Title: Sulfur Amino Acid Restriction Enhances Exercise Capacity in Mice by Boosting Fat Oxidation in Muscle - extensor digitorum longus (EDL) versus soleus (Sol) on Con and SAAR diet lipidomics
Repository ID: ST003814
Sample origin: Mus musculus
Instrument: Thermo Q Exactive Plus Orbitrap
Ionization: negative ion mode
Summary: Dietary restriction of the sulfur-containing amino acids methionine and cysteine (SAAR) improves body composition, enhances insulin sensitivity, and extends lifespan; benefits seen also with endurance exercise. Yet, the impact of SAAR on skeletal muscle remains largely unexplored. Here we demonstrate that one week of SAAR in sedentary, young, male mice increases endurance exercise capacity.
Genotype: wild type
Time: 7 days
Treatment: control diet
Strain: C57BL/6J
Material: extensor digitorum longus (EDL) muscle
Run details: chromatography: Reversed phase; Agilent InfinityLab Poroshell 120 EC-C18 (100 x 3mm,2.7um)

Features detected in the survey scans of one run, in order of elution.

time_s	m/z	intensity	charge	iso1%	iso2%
837	665.610	2.9e5	1	55	-
837	455.094	2.7e5	-	-	-
837	788.623	2.5e5	-	-	-
837	496.362	2.4e5	-	-	-
837	824.559	2.3e5	1	60	-
837	649.614	2.3e5	-	-	-
837	801.636	2.1e5	1	55	-
837	242.176	2.1e5	-	-	-
837	502.375	1.8e5	-	-	-
837	815.649	1.8e5	-	-	-
837	806.533	1.7e5	-	-	-
837	771.625	1.6e5	-	-	-
837	449.254	1.6e5	-	-	-
837	281.176	1.4e5	-	-	-
837	231.087	1.3e5	-	-	-
837	353.200	1.3e5	-	-	-
837	227.129	1.2e5	-	-	-
837	243.160	1.2e5	-	-	-
837	273.098	1.1e5	-	-	-
837	298.943	1.1e5	-	-	-
837	271.119	1.1e5	-	-	-
837	223.134	9.7e4	-	-	-
837	431.228	9.2e4	-	-	-
838	797.602	7.6e5	1	55	17
838	742.538	6.9e5	1	51	-
838	997.866	6.2e5	1	62	38
838	814.332	4.2e5	1	33	-
838	728.650	3.0e5	1	70	-
838	421.405	2.9e5	-	-	-
838	745.529	2.6e5	-	-	-
838	752.274	2.6e5	-	-	-
838	777.631	2.2e5	-	-	-
838	717.571	2.1e5	-	-	-
838	647.597	2.0e5	-	-	-
838	848.542	1.9e5	-	-	-
838	705.642	1.8e5	1	60	-
838	215.092	1.6e5	-	-	-
838	693.552	1.5e5	-	-	-
838	245.103	1.5e5	-	-	-
838	733.564	1.5e5	-	-	-
838	439.358	1.4e5	-	-	-
838	648.600	1.4e5	-	-	-
838	893.563	1.3e5	-	-	-
838	996.788	1.2e5	-	-	-
838	832.321	1.2e5	-	-	-
838	503.410	1.1e5	-	-	-
838	663.595	1.1e5	-	-	-
840	223.028	5.9e5	-	-	-
840	754.666	3.6e5	-	-	-
840	577.555	3.4e5	1	40	-
840	793.627	2.9e5	1	53	-
840	972.592	2.6e5	1	72	-
840	692.561	2.4e5	-	-	-
840	597.327	2.4e5	1	62	-
840	844.549	2.3e5	-	-	-
840	752.581	1.7e5	-	-	-
840	716.300	1.6e5	-	-	-
840	474.285	1.2e5	-	-	-
841	533.421	5.0e5	1	39	-
841	949.601	3.7e5	1	49	-
841	327.233	3.4e5	-	-	-
841	991.491	2.6e5	-	-	-
841	663.628	1.8e5	-	-	-
841	940.387	1.7e5	-	-	-
841	760.299	1.2e5	-	-	-
841	862.593	1.2e5	-	-	-
843	825.502	5.3e5	1	41	-
843	709.430	4.8e5	1	44	-
843	745.407	3.1e5	1	54	-
843	601.427	3.0e5	1	39	-
843	825.635	2.9e5	1	45	-
843	853.579	2.7e5	-	-	-
843	862.429	2.0e5	-	-	-
843	594.510	1.9e5	-	-	-
843	869.561	1.8e5	1	55	-
843	995.783	1.4e5	-	-	-
843	769.569	1.2e5	-	-	-
843	765.657	1.1e5	-	-	-
843	808.384	1.0e5	-	-	-
844	749.615	5.2e5	1	33	-
844	888.619	3.2e5	1	48	-
844	765.568	2.2e5	-	-	-
844	716.571	1.3e5	-	-	-
845	732.497	6.7e5	1	41	-
845	871.622	6.3e5	1	64	-
845	748.328	5.7e5	1	26	-
845	615.440	3.5e5	1	46	-
845	819.574	2.8e5	-	-	-
845	788.659	1.9e5	-	-	-
845	778.596	1.9e5	-	-	-
845	501.415	1.5e5	-	-	-
845	767.689	1.1e5	-	-	-
845	777.590	1.0e5	-	-	-
845	776.582	9.8e4	-	-	-
847	516.287	8.2e5	1	27	-
847	476.275	6.6e5	1	21	-
847	948.594	6.0e5	-	-	-
847	496.282	5.2e5	1	33	-
847	699.733	5.0e5	-	-	-
847	952.581	3.3e5	1	44	-
